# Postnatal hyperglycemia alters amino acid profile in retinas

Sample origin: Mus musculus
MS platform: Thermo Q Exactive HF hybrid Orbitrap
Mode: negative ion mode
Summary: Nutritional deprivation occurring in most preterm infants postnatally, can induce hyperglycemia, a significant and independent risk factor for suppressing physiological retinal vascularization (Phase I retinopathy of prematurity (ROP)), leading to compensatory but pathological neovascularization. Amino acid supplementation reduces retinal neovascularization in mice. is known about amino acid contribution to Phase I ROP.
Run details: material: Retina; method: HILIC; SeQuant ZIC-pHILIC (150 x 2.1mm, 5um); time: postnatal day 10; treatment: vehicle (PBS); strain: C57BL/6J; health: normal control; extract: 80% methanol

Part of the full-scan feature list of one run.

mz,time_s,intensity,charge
328.9807,737,2.1e4,-
322.0442,737,2.0e4,-
73.0283,738,1.5e5,-
360.0159,738,7.9e4,-
628.0568,738,6.3e4,1
400.0552,738,3.9e4,-
211.9991,738,3.5e4,-
196.0695,738,3.0e4,-
114.9366,738,1.7e4,-
225.0487,738,1.7e4,-
278.0337,740,6.6e4,-
251.0032,740,4.6e4,-
117.0413,740,4.0e4,-
317.0277,740,3.4e4,-
306.0662,740,3.3e4,2
94.9963,740,3.0e4,-
89.0384,740,1.8e4,-
361.0177,741,7.3e4,1
379.0283,741,4.6e4,-
258.0381,742,1.7e5,1
94.9630,742,3.0e4,-
339.0568,742,2.8e4,-
246.9676,742,2.5e4,-
334.1255,744,1.6e5,1
190.9722,744,2.7e4,-
397.1299,744,2.3e4,-
148.0425,744,2.3e4,-
526.1526,744,2.1e4,-
94.9918,745,1.8e4,-
171.0401,746,8.6e4,1
341.1086,746,4.7e4,1
260.0884,746,4.3e4,-
313.0038,746,1.8e4,-
172.9569,748,1.4e5,-
243.0270,748,9.8e4,1
347.0395,748,8.1e4,1
189.0508,748,4.8e4,-
147.0396,748,4.1e4,-
162.9590,748,2.9e4,-
551.1470,748,2.7e4,-
192.9721,748,2.4e4,-
166.9564,748,2.4e4,-
154.9462,748,1.9e4,-
229.0824,749,1.2e5,1
106.0398,749,7.7e4,-
222.9143,749,1.8e4,-
253.0495,750,1.6e5,1
152.9794,750,7.7e4,-
156.9420,750,4.8e4,-
122.9664,750,2.4e4,-
188.9385,750,2.0e4,-
191.0677,750,2.0e4,-
382.9954,752,6.2e4,-
364.9847,752,5.1e4,-
533.1363,752,3.9e4,-
254.0150,752,2.6e4,-
293.0124,752,2.4e4,-
367.0516,753,4.8e4,-
190.9707,753,3.6e4,-
94.9624,753,2.9e4,-
213.0009,753,2.5e4,-
128.9914,753,2.3e4,-
423.0390,753,2.0e4,-
390.9812,753,2.0e4,-
218.0299,753,1.8e4,-
85.0283,755,1.2e5,1
201.9853,755,4.7e4,-
208.0454,755,3.9e4,-
337.0410,755,2.4e4,-
130.9974,755,2.2e4,-
233.0773,756,1.3e5,1
167.9961,756,1.2e5,-
448.1127,756,6.3e4,-
385.0622,756,3.1e4,-
94.9959,756,2.9e4,-
354.0204,756,2.6e4,-
231.0268,756,2.5e4,-
324.9944,756,2.2e4,-
275.1246,757,5.3e4,-
83.0127,757,4.1e4,-
466.0136,757,2.3e4,-
91.0388,757,1.9e4,-
91.0364,757,1.7e4,-
303.0124,759,1.4e5,-
444.0317,759,5.7e4,-
195.9684,759,4.2e4,-
190.9717,759,4.0e4,-
340.9973,759,3.2e4,-
129.0450,759,2.3e4,-
332.0385,759,2.0e4,-
355.0516,759,1.7e4,-
161.9926,760,1.6e5,-
217.9884,760,7.8e4,-
422.0498,760,4.2e4,-
350.0491,760,3.7e4,-
161.0080,760,3.3e4,-
128.9920,760,2.5e4,-
421.1225,760,2.3e4,-
563.0689,760,1.8e4,-
391.0325,761,1.2e5,1
223.9934,761,6.3e4,-
421.0388,761,4.1e4,-
390.0364,761,3.5e4,-
370.0307,761,2.9e4,-
520.0267,761,2.9e4,-
140.1009,761,2.8e4,-
661.0471,761,2.8e4,-
173.0670,761,2.7e4,-
180.0033,761,2.2e4,-
275.0816,761,2.1e4,-
542.0092,761,1.8e4,-
409.0428,763,1.6e5,1
280.1034,763,1.3e5,1
297.9550,763,5.6e4,-
408.0465,763,3.6e4,-
425.0380,763,2.6e4,-
91.0386,763,2.4e4,-
759.0245,763,2.3e4,-
439.0492,763,2.3e4,-
407.0272,763,1.8e4,-
498.9665,763,1.8e4,-
427.0532,764,9.6e4,-
316.0339,764,5.4e4,1
314.0185,764,3.7e4,-
426.0568,764,3.4e4,-
618.0046,764,2.9e4,-
141.0076,765,6.3e4,-
715.9819,765,3.9e4,-
240.0178,765,3.0e4,-
245.0062,765,2.2e4,-
230.0146,765,1.7e4,-
139.9799,767,1.6e5,-
259.9703,767,1.2e5,-
298.0235,767,1.1e5,-
379.0077,767,1.1e5,-
80.9640,767,7.2e4,-
476.9847,767,5.4e4,-
337.0109,767,4.0e4,-
813.9591,767,3.2e4,-
378.0804,767,2.4e4,-
377.9216,767,2.1e4,-
185.1537,767,1.8e4,-
208.0171,767,1.8e4,-
219.9774,768,1.6e5,-
672.9391,768,6.3e4,-
357.9474,768,6.1e4,-
574.9617,768,4.9e4,-
455.9242,768,3.4e4,-
136.0321,768,2.4e4,-
911.9339,768,2.4e4,-
396.0005,768,2.2e4,-
326.9885,769,1.6e5,-
433.9420,769,1.6e5,-
261.0284,769,1.1e5,-
386.9735,769,7.3e4,-
404.9839,769,4.0e4,-
770.9163,769,3.6e4,-
404.0534,769,2.4e4,-
868.8931,769,2.0e4,-
694.9208,769,2.0e4,-
424.9655,769,1.9e4,-
281.2482,769,1.8e4,-
531.9195,771,1.5e5,-
194.8973,771,1.3e5,-
420.0213,771,8.7e4,-
232.8927,771,3.4e4,-
174.9850,771,3.0e4,-
400.0412,771,2.7e4,-
553.9014,771,2.3e4,-
94.9964,771,1.9e4,-
198.9170,772,3.3e4,-
219.0615,772,2.9e4,-
185.9012,772,2.8e4,-
457.8881,772,2.5e4,-
555.8649,772,2.4e4,-
221.9835,772,2.1e4,-
167.0008,772,2.0e4,-
158.9242,773,1.3e5,-
97.9725,773,7.0e4,-
80.9621,773,6.2e4,-
727.8738,773,3.6e4,-
186.9990,773,2.0e4,-
280.0352,773,1.9e4,-
68.9945,773,1.9e4,-
118.9504,775,1.2e5,-
78.9453,775,1.1e5,-
152.9260,775,9.3e4,-
136.9610,775,6.9e4,-
180.9510,775,6.8e4,-
629.8968,775,6.3e4,-
163.0237,775,4.8e4,-
392.9046,775,3.5e4,-
651.8792,775,2.4e4,-
100.0214,775,2.0e4,-
610.8002,776,1.4e5,-
454.9761,776,9.4e4,-
78.9449,776,8.5e4,-
586.8543,776,6.8e4,-
304.9913,776,3.7e4,-
89.0079,776,2.1e4,-
